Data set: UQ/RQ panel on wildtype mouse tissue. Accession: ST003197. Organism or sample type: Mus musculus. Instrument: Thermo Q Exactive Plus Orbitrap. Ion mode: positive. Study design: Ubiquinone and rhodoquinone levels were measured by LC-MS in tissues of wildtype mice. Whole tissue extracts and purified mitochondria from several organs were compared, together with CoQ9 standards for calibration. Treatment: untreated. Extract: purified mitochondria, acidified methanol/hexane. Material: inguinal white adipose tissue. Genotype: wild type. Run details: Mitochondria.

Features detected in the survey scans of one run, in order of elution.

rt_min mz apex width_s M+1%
1.42 655.498 1.5e4 3 -
1.43 846.623 1.5e4 3 -
1.43 677.482 1.3e4 3 -
1.44 812.509 1.7e4 18 -
1.45 607.430 1.7e4 3 -
1.45 621.772 1.5e4 3 99
1.45 837.539 1.3e4 2 -
1.45 810.587 1.3e4 10 -
1.46 873.718 1.4e4 19 -
1.47 607.096 1.7e4 3 96
1.47 611.473 1.9e4 3 -
1.47 784.588 1.7e4 78 -
1.47 633.456 1.6e4 3 -
1.47 649.431 1.3e4 3 40
1.48 730.564 1.3e4 24 -
1.48 954.789 1.4e4 79 -
1.50 837.551 1.4e4 3 -
1.50 787.606 1.3e4 10 -
1.51 837.539 1.5e4 7 -
1.55 806.572 1.3e4 35 -
1.56 642.511 1.3e4 4 -
1.56 759.573 1.5e4 35 -
1.57 835.596 1.4e4 5 -
1.57 836.536 2.5e4 64 -
1.57 846.620 1.4e4 8 -
1.59 813.558 1.9e4 4 -
1.60 814.076 1.5e4 3 -
1.60 604.385 6.0e4 3 42
1.61 609.340 5.0e4 3 44
1.62 812.510 1.7e4 33 -
1.62 792.558 5.6e4 52 -
1.63 792.063 2.6e4 3 22
1.63 752.527 1.3e4 15 -
1.64 791.560 4.1e4 5 -
1.64 834.236 1.5e4 1 -
1.66 769.554 5.5e4 6 61
1.66 837.539 1.5e4 5 -
1.69 627.543 1.5e4 6 -
1.71 747.534 4.1e4 3 84
1.72 815.701 1.5e4 79 -
1.74 876.664 1.3e4 3 -
1.74 725.522 5.0e4 3 68
1.74 636.323 1.9e4 6 -
1.75 726.528 2.0e4 3 -
1.75 625.491 1.5e4 3 42
1.76 846.616 1.3e4 1 -
1.77 832.629 1.4e4 2 -
1.79 832.636 1.6e4 3 59
1.79 762.600 1.4e4 5 -
1.80 703.507 5.1e4 4 74
1.80 837.545 1.3e4 6 -
1.82 600.495 3.1e4 4 -
1.82 601.515 1.3e4 2 -
1.84 682.497 2.4e4 4 -
1.85 788.623 3.5e4 21 -
1.86 789.621 1.4e4 9 -
1.86 627.538 1.4e4 9 -
1.88 628.501 1.3e4 13 -
1.88 759.567 1.3e4 2 -
1.88 659.483 5.8e4 4 68
1.89 660.487 2.7e4 4 -
1.89 846.622 1.3e4 23 -
1.89 810.577 1.3e4 9 48
1.90 837.540 1.4e4 12 -
1.91 627.535 1.3e4 1 -
1.91 784.584 1.4e4 1 -
1.91 722.506 1.3e4 1 -
1.92 762.602 1.5e4 9 -
1.93 637.470 5.2e4 4 37
1.93 744.577 2.2e4 6 -
1.94 637.971 4.6e4 4 -
1.96 834.605 1.4e4 8 -
1.98 788.630 2.1e4 9 -
1.99 615.456 5.6e4 4 41
2.00 615.958 4.2e4 4 -
2.00 837.549 1.3e4 3 -
2.01 700.559 1.8e4 4 43
2.02 784.587 1.6e4 21 -
2.03 846.623 1.5e4 6 -
2.06 788.634 1.9e4 1 -
2.09 762.601 1.5e4 30 -
2.10 656.533 2.3e4 4 -
2.11 627.538 1.5e4 20 -
2.15 810.595 1.5e4 1 -
2.16 812.502 1.4e4 1 -
2.17 709.513 2.1e4 26 33
2.18 837.543 1.4e4 17 -
2.20 612.508 2.0e4 4 -
2.21 722.498 1.5e4 2 -
2.21 628.502 1.3e4 11 -
2.22 812.508 1.5e4 4 -
2.23 815.700 1.4e4 21 -
2.24 752.527 1.3e4 29 -
2.26 812.504 1.3e4 1 -
2.28 627.542 1.5e4 1 -
2.34 627.537 1.4e4 21 -
2.34 810.589 1.3e4 22 -
2.35 846.616 1.3e4 3 -
2.44 900.751 1.6e4 2 -
2.56 837.539 1.3e4 4 -
2.60 815.702 1.5e4 26 -
2.61 834.602 1.8e4 7 -
2.61 900.744 2.2e4 13 57
2.61 873.716 1.6e4 2 -
2.61 620.516 4.1e4 4 -
2.62 873.723 1.8e4 9 -
2.62 787.600 1.6e4 4 -
2.62 812.505 3.2e4 8 -
2.62 810.596 2.3e4 8 -
2.62 789.623 1.4e4 9 -
2.62 785.588 1.3e4 5 -
2.62 813.519 1.9e4 7 -
2.62 762.602 1.9e4 16 37
2.62 806.571 1.8e4 6 58
2.62 808.585 1.5e4 5 -
2.62 901.748 1.3e4 10 -
2.63 782.569 2.5e4 5 -
2.64 791.562 1.3e4 2 -
2.68 810.592 1.5e4 24 -
2.72 846.617 1.3e4 12 -
2.76 810.585 1.3e4 2 63
2.78 745.560 1.3e4 15 -
2.79 837.548 1.3e4 19 -
2.93 762.601 1.5e4 12 -
3.12 810.601 1.3e4 3 -
3.19 628.499 1.3e4 14 -
3.25 873.719 1.3e4 14 -
3.32 810.592 1.4e4 17 -
3.53 837.544 1.3e4 30 -
3.89 642.514 1.3e4 9 -
3.91 806.572 4.5e4 6 58
3.91 808.584 3.8e4 6 50
3.91 898.744 1.6e4 6 65
3.91 634.541 1.5e4 4 -
3.91 652.540 1.3e4 4 -
3.91 912.774 1.3e4 6 63
3.92 902.760 5.1e4 14 54
3.92 834.604 5.1e4 5 62
3.92 762.605 4.8e4 8 29
3.92 950.758 3.2e4 4 62
3.92 926.763 2.8e4 10 52
3.92 756.554 2.2e4 7 -
3.92 894.702 2.1e4 4 73
3.92 898.734 1.9e4 8 55
3.92 813.677 1.8e4 11 41
3.92 922.728 1.7e4 3 -
3.92 870.707 1.6e4 4 -
3.92 794.584 1.5e4 2 -
3.92 614.370 1.5e4 4 -
3.92 976.776 1.5e4 4 -
3.92 940.773 1.3e4 10 67
3.93 784.586 5.1e4 5 48
3.93 886.767 4.2e4 12 56
3.93 780.556 2.8e4 5 50
3.93 815.704 2.5e4 10 -
3.93 814.508 2.2e4 4 -
3.93 914.767 2.0e4 10 48
3.93 840.550 1.8e4 4 -
3.93 832.594 1.5e4 4 -
3.93 816.678 1.3e4 11 -
3.93 860.767 1.3e4 2 -
3.94 746.588 2.0e4 8 -
3.94 627.536 1.6e4 14 -
3.94 884.744 1.4e4 9 60
3.95 616.465 2.0e4 7 -
3.96 836.537 3.3e4 28 56
3.96 605.550 2.7e4 20 -
3.96 692.411 2.5e4 3 30
3.97 791.560 2.2e4 26 -
3.98 769.563 2.7e4 19 -
3.98 830.671 1.3e4 3 -
3.99 603.538 2.1e4 14 -
4.02 720.562 2.4e4 18 -
4.02 770.569 2.2e4 11 -
4.02 874.744 2.1e4 4 -
4.03 647.357 1.7e4 10 -
4.03 617.472 1.7e4 4 -
4.03 834.239 1.3e4 11 -
4.04 744.562 4.8e4 14 -
4.04 735.561 3.8e4 4 -
4.04 692.405 3.3e4 5 -
4.04 669.324 2.1e4 4 -
4.04 778.571 1.8e4 9 -
4.04 740.549 1.7e4 12 -
4.05 752.536 5.0e4 9 -
4.05 718.548 1.7e4 11 -
4.05 952.582 1.5e4 6 -
4.05 839.129 1.3e4 4 -
4.06 810.583 4.1e4 4 -
4.06 750.538 2.5e4 11 -
4.06 604.384 1.9e4 5 -
4.06 725.521 1.7e4 15 -
4.07 749.537 2.0e4 15 -
4.08 679.487 5.0e4 15 -
4.08 767.536 2.6e4 20 -
4.08 703.542 2.4e4 10 -
4.08 938.449 1.8e4 7 -
4.08 612.180 1.5e4 5 -
4.08 874.761 1.5e4 4 -
4.08 760.215 1.3e4 9 -
